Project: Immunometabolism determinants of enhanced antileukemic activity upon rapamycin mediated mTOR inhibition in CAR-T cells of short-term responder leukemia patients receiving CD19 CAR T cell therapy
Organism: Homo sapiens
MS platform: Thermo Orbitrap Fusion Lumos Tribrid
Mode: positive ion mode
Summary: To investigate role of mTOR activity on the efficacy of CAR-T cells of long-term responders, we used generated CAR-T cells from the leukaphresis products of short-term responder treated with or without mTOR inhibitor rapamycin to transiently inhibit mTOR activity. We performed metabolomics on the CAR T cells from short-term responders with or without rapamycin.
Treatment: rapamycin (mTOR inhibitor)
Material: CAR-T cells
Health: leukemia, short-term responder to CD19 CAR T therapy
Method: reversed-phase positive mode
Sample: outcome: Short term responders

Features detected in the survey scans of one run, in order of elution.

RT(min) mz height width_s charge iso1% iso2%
13.27 364.197 3.0e5 13 - - -
13.28 269.211 1.2e6 7 - - -
13.28 374.254 3.5e5 20 - - -
13.28 316.212 3.4e5 12 - - -
13.28 363.218 3.4e5 7 - - -
13.28 449.253 2.9e5 27 - - -
13.29 172.170 5.0e5 6 - - -
13.29 216.138 4.8e5 3 - - -
13.29 526.286 4.3e5 6 - - -
13.29 490.301 4.2e5 63 - - -
13.29 271.172 2.8e5 3 - - -
13.30 297.133 8.7e5 26 - - -
13.30 515.246 5.4e5 134 - - -
13.30 589.283 3.1e5 19 - - -
13.31 453.189 5.3e5 8 - - -
13.31 409.184 3.1e5 18 - - -
13.31 629.315 2.9e5 9 - - -
13.32 452.249 7.9e5 12 - - -
13.32 431.206 4.5e5 8 - - -
13.33 537.267 3.5e5 25 - - -
13.33 226.180 2.8e5 3 - - -
13.34 616.463 1.0e6 7 1 41 -
13.34 183.138 3.6e5 24 - - -
13.34 525.267 3.5e5 74 - - -
13.35 415.232 3.0e5 9 - - -
13.36 283.190 1.6e6 8 1 18 -
13.36 305.174 5.0e5 11 - - -
13.36 333.205 3.8e5 14 - - -
13.36 591.299 3.7e5 32 - - -
13.36 474.306 3.4e5 6 - - -
13.36 346.259 3.4e5 8 - - -
13.37 448.165 7.2e5 5 - - -
13.37 300.217 4.5e5 4 - - -
13.37 393.189 3.0e5 40 - - -
13.37 422.239 2.8e5 16 - - -
13.38 539.283 5.8e5 96 - - -
13.39 281.211 5.4e5 24 - - -
13.39 279.195 5.0e5 88 - - -
13.39 457.204 4.5e5 14 - - -
13.39 328.248 4.2e5 15 - - -
13.40 481.241 6.1e5 148 - - -
13.40 555.278 4.9e5 100 - - -
13.40 221.190 2.9e5 6 - - -
13.41 437.254 4.5e5 81 - - -
13.41 537.305 3.5e5 46 - - -
13.41 392.264 3.0e5 5 - - -
13.42 332.331 7.5e5 4 - - -
13.42 402.358 5.3e5 2 - - -
13.43 407.205 4.4e5 51 - - -
13.43 451.268 4.1e5 21 - - -
13.43 225.185 3.1e5 12 - - -
13.44 337.235 1.4e6 6 - - -
13.44 295.116 6.3e5 9 - - -
13.44 393.226 3.8e5 90 - - -
13.44 107.086 3.5e5 25 - - -
13.44 237.111 3.0e5 5 - - -
13.44 315.180 2.9e5 37 - - -
13.45 281.138 1.5e6 6 - - -
13.45 135.080 1.1e6 7 - - -
13.45 453.168 1.0e6 4 - - -
13.45 279.232 9.9e5 6 - - -
13.45 349.237 3.6e5 18 - - -
13.45 397.201 3.4e5 3 - - -
13.46 343.211 3.6e5 95 - - -
13.47 330.264 6.5e5 25 - - -
13.47 284.331 4.6e5 4 - - -
13.47 550.322 4.4e5 60 - - -
13.47 614.447 3.2e5 4 - - -
13.48 295.191 1.4e6 7 1 20 -
13.48 365.232 4.9e5 96 - - -
13.50 111.522 4.5e5 28 - - -
13.50 263.201 2.9e5 30 - - -
13.50 186.185 3.5e5 3 - - -
13.50 429.210 3.0e5 27 - - -
13.51 313.238 1.4e6 10 - - -
13.51 207.018 2.9e5 16 - - -
13.53 191.143 7.7e5 6 - - -
13.53 267.232 7.1e5 11 - - -
13.53 444.228 3.8e5 31 - - -
13.53 231.211 3.6e5 4 - - -
13.53 249.221 3.5e5 6 - - -
13.53 388.233 3.4e5 48 - - -
13.53 463.268 3.2e5 15 - - -
13.53 326.196 2.9e5 3 - - -
13.53 344.207 2.8e5 20 - - -
13.54 256.227 5.5e5 6 - - -
13.54 243.195 3.9e5 20 - - -
13.54 388.342 3.5e5 3 - - -
13.54 233.154 3.5e5 10 - - -
13.54 388.269 3.2e5 21 - - -
13.54 348.238 3.0e5 12 - - -
13.55 310.201 4.0e5 2 - - -
13.55 372.347 3.1e5 5 - - -
13.55 453.284 3.0e5 4 - - -
13.56 534.255 4.0e5 2 - - -
13.56 511.289 3.6e5 11 - - -
13.56 221.190 3.3e5 6 - - -
13.57 631.330 4.1e5 69 - - -
13.57 398.239 3.2e5 7 - - -
13.57 537.267 3.0e5 6 - - -
13.58 172.170 5.1e5 4 - - -
13.58 462.306 3.1e5 11 - - -
13.59 787.669 3.0e5 4 - - -
13.59 474.306 3.0e5 11 - - -
13.59 449.252 3.0e5 13 - - -
13.59 364.197 3.0e5 7 - - -
13.60 557.293 7.6e5 88 - - -
13.60 391.247 5.6e5 28 - - -
13.60 533.257 4.5e5 25 - - -
13.60 167.070 3.8e5 86 - - -
13.60 555.315 3.7e5 123 - - -
13.60 812.615 3.1e5 5 - - -
13.60 333.205 2.8e5 9 - - -
13.61 326.378 7.5e5 3 - - -
13.61 265.180 6.6e5 10 - - -
13.61 355.070 6.1e5 10 - - -
13.61 363.178 2.9e5 5 - - -
13.62 674.505 1.1e6 6 1 39 -
13.63 191.180 6.3e5 7 - - -
13.63 151.148 3.3e5 11 - - -
13.64 628.184 1.4e6 5 - - -
13.64 300.181 3.6e5 28 - - -
13.64 145.101 3.3e5 14 - - -
13.64 290.197 3.0e5 9 - - -
13.65 611.157 1.8e6 4 1 29 -
13.65 613.320 4.6e5 78 - - -
13.65 467.225 3.4e5 105 - - -
13.65 475.251 3.0e5 20 - - -
13.66 430.389 6.9e5 9 - - -
13.66 465.246 5.0e5 86 - - -
13.66 263.164 3.5e5 15 - - -
13.66 271.190 3.1e5 7 - - -
13.66 374.290 2.8e5 5 - - -
13.67 460.270 1.0e6 3 1 33 -
13.67 270.243 8.3e5 17 - - -
13.67 541.299 7.1e5 102 - - -
13.67 369.263 4.0e5 24 - - -
13.67 655.367 3.9e5 4 - - -
13.67 178.123 3.5e5 60 - - -
13.67 471.258 3.3e5 19 - - -
13.67 363.252 3.3e5 5 - - -
13.67 221.117 3.3e5 15 - - -
13.67 422.239 2.9e5 5 - - -
13.68 378.212 1.7e6 7 - - -
13.68 432.238 1.7e6 4 1 33 -
13.68 149.060 7.3e5 4 - - -
13.68 337.105 5.0e5 4 - - -
13.68 479.262 4.0e5 97 - - -
13.68 244.154 3.2e5 20 - - -
13.68 253.216 3.1e5 13 - - -
13.68 611.304 3.0e5 13 - - -
13.69 335.220 1.8e6 24 1 17 -
13.69 510.291 4.0e5 63 - - -
13.69 379.173 3.8e5 142 - - -
13.69 518.333 3.1e5 19 - - -
13.69 543.315 3.1e5 15 - - -
13.69 371.327 3.0e5 3 - - -
13.69 448.290 3.0e5 14 - - -
13.69 225.185 2.9e5 4 - - -
13.70 170.096 6.2e5 4 - - -
13.70 443.263 5.1e5 31 - - -
13.70 277.216 5.1e5 48 - - -
13.70 323.221 4.8e5 35 - - -
13.70 581.331 4.2e5 53 - - -
13.70 388.342 3.4e5 7 - - -
13.70 435.273 3.1e5 5 - - -
13.70 411.274 2.9e5 15 - - -
13.71 288.254 6.0e5 3 - - -
13.71 318.264 3.3e5 10 - - -
13.71 392.264 2.9e5 6 - - -
13.72 186.185 6.5e5 6 - - -
13.72 525.304 5.0e5 84 - - -
13.73 467.262 8.0e5 78 - - -
13.73 165.983 3.4e5 104 - - -
13.73 475.215 3.4e5 7 - - -
13.73 671.362 3.1e5 4 - - -
13.73 365.268 3.0e5 4 - - -
13.73 532.312 2.9e5 4 - - -
13.74 288.196 5.5e5 4 - - -
13.74 599.341 4.7e5 56 - - -
13.74 344.243 4.3e5 20 - - -
13.74 307.226 4.3e5 41 - - -
13.74 321.168 4.3e5 7 - - -
13.74 165.164 4.2e5 11 - - -
13.74 445.280 3.0e5 5 - - -
13.74 281.248 3.0e5 6 - - -
13.75 300.254 6.1e5 10 - - -
13.75 293.211 5.9e5 95 - - -
13.76 325.237 6.6e5 7 - - -
13.76 474.270 3.9e5 12 - - -
13.76 404.228 3.5e5 9 - - -
13.76 672.490 3.0e5 4 - - -
13.77 360.238 6.0e5 16 - - -
13.77 339.253 5.8e5 10 - - -
13.77 446.275 4.3e5 43 - - -
13.77 527.247 3.8e5 27 - - -
13.77 374.254 3.6e5 21 - - -
13.77 338.218 3.5e5 24 - - -
13.77 507.294 3.3e5 21 - - -
13.77 474.306 3.1e5 10 - - -
13.77 356.279 3.0e5 7 - - -
13.77 475.252 2.9e5 3 - - -
13.77 346.186 2.8e5 4 - - -
13.78 265.216 7.7e5 40 - - -
13.78 283.227 5.9e5 18 - - -
13.78 464.285 3.7e5 54 - - -
13.78 315.180 3.4e5 14 - - -
13.78 511.290 3.3e5 8 - - -
13.79 407.242 4.6e5 90 - - -
13.79 374.290 3.7e5 12 - - -
13.79 402.285 3.2e5 10 - - -
13.79 547.272 3.1e5 7 - - -
13.79 463.268 3.0e5 14 - - -
13.81 397.258 3.1e5 9 - - -
13.81 780.553 2.9e5 12 - - -
13.82 382.316 1.5e6 4 - - -
13.82 156.991 6.9e5 120 - - -
13.82 688.346 5.7e5 4 - - -
13.82 103.075 4.5e5 2 - - -
13.82 451.269 4.4e5 33 - - -
13.82 233.154 3.3e5 6 - - -
13.82 381.263 2.9e5 25 - - -
13.83 439.194 3.9e5 15 - - -
13.83 384.311 3.1e5 10 - - -
13.83 312.363 8.6e5 4 - - -
13.83 416.215 6.0e5 5 - - -
13.83 243.123 4.1e5 77 - - -
13.83 321.205 3.2e5 11 - - -
13.83 785.588 3.0e5 5 - - -
13.85 384.296 7.6e5 4 - - -
13.85 539.320 4.5e5 51 - - -
13.85 395.168 3.3e5 17 - - -
13.85 523.326 3.1e5 5 - - -
13.85 657.382 2.9e5 7 - - -
13.86 439.269 3.9e5 78 - - -
13.86 320.171 3.6e5 14 - - -
13.87 664.346 1.3e6 5 1 33 -
13.87 732.547 1.3e6 6 1 38 -
13.87 313.201 3.0e5 10 - - -
13.88 400.379 5.2e5 4 - - -
13.88 299.062 5.2e5 4 - - -
13.88 279.120 3.2e5 10 - - -
13.88 299.185 3.1e5 3 - - -
13.89 297.083 1.5e6 5 1 29 -
13.89 379.211 4.1e5 107 - - -
13.89 364.197 3.9e5 31 - - -
13.89 248.059 3.7e5 2 - - -
13.89 371.101 3.3e5 16 - - -
13.89 437.289 3.0e5 3 - - -
13.90 111.522 6.9e5 22 - - -
13.90 321.168 3.8e5 36 - - -
13.91 494.207 6.1e5 4 - - -
13.91 393.189 3.4e5 6 - - -
13.91 269.248 3.3e5 10 - - -
13.91 475.252 2.9e5 7 - - -
13.92 453.248 4.9e5 98 - - -
13.92 423.274 3.8e5 51 - - -
13.92 365.157 3.7e5 167 - - -
13.92 583.346 3.4e5 36 - - -
13.92 407.278 3.3e5 24 - - -
13.92 107.086 3.1e5 13 - - -
13.93 407.205 4.1e5 8 - - -
13.93 455.264 3.7e5 60 - - -
13.93 185.117 3.2e5 7 - - -
13.93 123.964 2.8e5 10 - - -
13.94 346.186 3.8e5 19 - - -
13.94 178.123 3.4e5 9 - - -
13.94 415.232 3.4e5 6 - - -
13.94 509.310 3.2e5 39 - - -
13.94 117.959 3.2e5 4 - - -
13.94 100.014 2.9e5 7 - - -
13.95 243.195 3.4e5 15 - - -
13.95 165.983 3.4e5 9 - - -
13.95 405.263 3.3e5 12 - - -
13.95 369.152 3.2e5 13 - - -
13.95 418.280 3.2e5 21 - - -
13.96 325.201 1.6e6 9 1 18 -
13.96 244.154 4.1e5 12 - - -
13.96 203.143 3.3e5 10 - - -
13.96 611.340 2.9e5 4 - - -
13.97 337.200 4.6e5 96 - - -
13.97 351.253 4.5e5 72 - - -
13.97 237.111 4.3e5 21 - - -
13.97 363.252 4.1e5 12 - - -
13.97 379.247 3.7e5 55 - - -
13.97 169.122 3.7e5 16 - - -
13.97 330.191 3.7e5 9 - - -
13.97 299.186 3.4e5 22 - - -
13.97 304.212 3.0e5 4 - - -
13.97 290.196 2.9e5 6 - - -
13.98 349.236 8.4e5 8 - - -
13.98 327.253 7.6e5 8 - - -
13.98 465.284 4.8e5 28 - - -
13.98 571.309 4.6e5 102 - - -
13.98 309.243 4.6e5 19 - - -
13.98 462.306 4.1e5 13 - - -
13.98 523.326 3.8e5 10 - - -
13.98 258.170 3.0e5 17 - - -
13.98 386.327 2.9e5 9 - - -
13.99 615.335 5.1e5 87 - - -
13.99 383.279 5.0e5 11 - - -
13.99 587.304 3.7e5 28 - - -
13.99 372.311 3.7e5 6 - - -
13.99 365.268 3.3e5 16 - - -
14.00 339.216 4.4e5 114 - - -
14.00 355.211 4.3e5 105 - - -
14.00 532.312 4.1e5 6 - - -
14.00 316.176 3.9e5 101 - - -
14.00 167.070 3.8e5 23 - - -
14.00 379.284 3.2e5 9 - - -
14.00 384.311 3.1e5 7 - - -
14.00 548.275 3.0e5 4 - - -
14.01 385.274 5.2e5 4 - - -
14.01 518.332 3.8e5 8 - - -
14.01 535.272 3.5e5 9 - - -
14.01 495.296 3.1e5 6 - - -
14.02 507.388 4.4e5 2 - - -
14.02 237.221 4.1e5 6 - - -
14.02 316.212 3.9e5 11 - - -
14.02 785.588 3.5e5 5 - - -
14.02 369.263 3.4e5 16 - - -
14.02 153.127 3.2e5 15 - - -
14.03 366.212 3.5e5 4 - - -
14.03 137.060 3.3e5 50 - - -
14.03 100.013 3.3e5 5 - - -
14.04 327.078 1.1e6 4 - - -
14.04 255.232 8.3e5 10 - - -
14.04 184.112 5.0e5 3 - - -
14.04 239.201 3.8e5 28 - - -
14.04 403.232 3.6e5 5 - - -
14.04 507.330 3.0e5 7 - - -
14.05 359.206 3.1e5 7 - - -
14.05 585.289 2.9e5 9 - - -
14.06 362.277 5.4e5 3 - - -
14.06 448.291 4.4e5 19 - - -
14.06 510.291 4.1e5 16 - - -
14.06 388.269 3.6e5 7 - - -
14.06 165.127 3.2e5 68 - - -
14.07 524.275 7.2e5 4 - - -
14.07 222.149 3.4e5 7 - - -
14.07 145.101 3.2e5 17 - - -
14.07 393.227 3.0e5 7 - - -
14.08 361.274 1.3e6 5 - - -
14.08 537.305 4.2e5 30 - - -
14.08 344.207 3.1e5 7 - - -
14.08 565.336 2.9e5 5 - - -
14.09 342.300 6.3e5 5 - - -
14.09 151.148 3.4e5 12 - - -
14.09 207.101 3.3e5 9 - - -
14.09 774.563 3.3e5 5 - - -
14.10 330.161 5.6e5 68 - - -
14.10 485.236 4.7e5 138 - - -
14.10 337.201 4.2e5 11 - - -
14.10 433.294 3.7e5 13 - - -
14.10 462.306 3.3e5 5 - - -
14.10 471.258 3.3e5 29 - - -
14.11 111.522 6.0e5 7 - - -
14.11 314.269 5.5e5 7 - - -
14.11 523.288 5.3e5 84 - - -
14.11 277.180 3.9e5 9 - - -
14.12 154.990 9.7e5 70 - - -
14.12 319.225 5.6e5 7 - - -
14.12 553.299 4.2e5 102 - - -
14.12 544.341 4.1e5 8 - - -
14.12 177.091 3.7e5 11 - - -
14.12 444.228 3.4e5 13 - - -
14.12 369.152 3.4e5 13 - - -
14.12 343.211 3.1e5 5 - - -
14.13 379.173 3.8e5 22 - - -
14.13 451.231 3.5e5 15 - - -
14.13 344.243 3.2e5 9 - - -
14.13 243.195 3.0e5 6 - - -
14.14 116.053 9.5e5 124 - - -
14.14 790.589 8.2e5 6 1 63 -
14.14 340.394 4.1e5 2 - - -
14.14 581.330 3.8e5 5 - - -
14.14 330.191 3.7e5 3 - - -
14.14 100.013 3.6e5 10 - - -
14.14 263.164 3.4e5 4 - - -
14.15 393.263 5.8e5 89 - - -
14.15 321.242 5.0e5 53 - - -
14.15 388.306 4.8e5 18 - - -
14.15 404.228 4.4e5 23 - - -
14.15 366.300 4.1e5 4 - - -
14.15 520.339 4.0e5 7 - - -
14.15 444.332 3.4e5 20 - - -
14.15 388.269 3.3e5 4 - - -
14.16 269.211 1.1e6 27 - - -
14.16 251.201 1.0e6 5 - - -
14.16 286.238 7.9e5 4 - - -
14.16 469.241 5.1e5 135 - - -
14.16 703.508 4.7e5 13 - - -
14.16 409.295 4.5e5 14 - - -
14.16 279.121 4.0e5 5 - - -
14.16 411.311 3.8e5 3 - - -
14.16 158.961 3.5e5 3 - - -
14.17 497.236 4.9e5 104 - - -
14.17 569.293 4.1e5 41 - - -
14.18 387.289 5.8e5 4 - - -
14.18 823.567 3.5e5 21 - - -
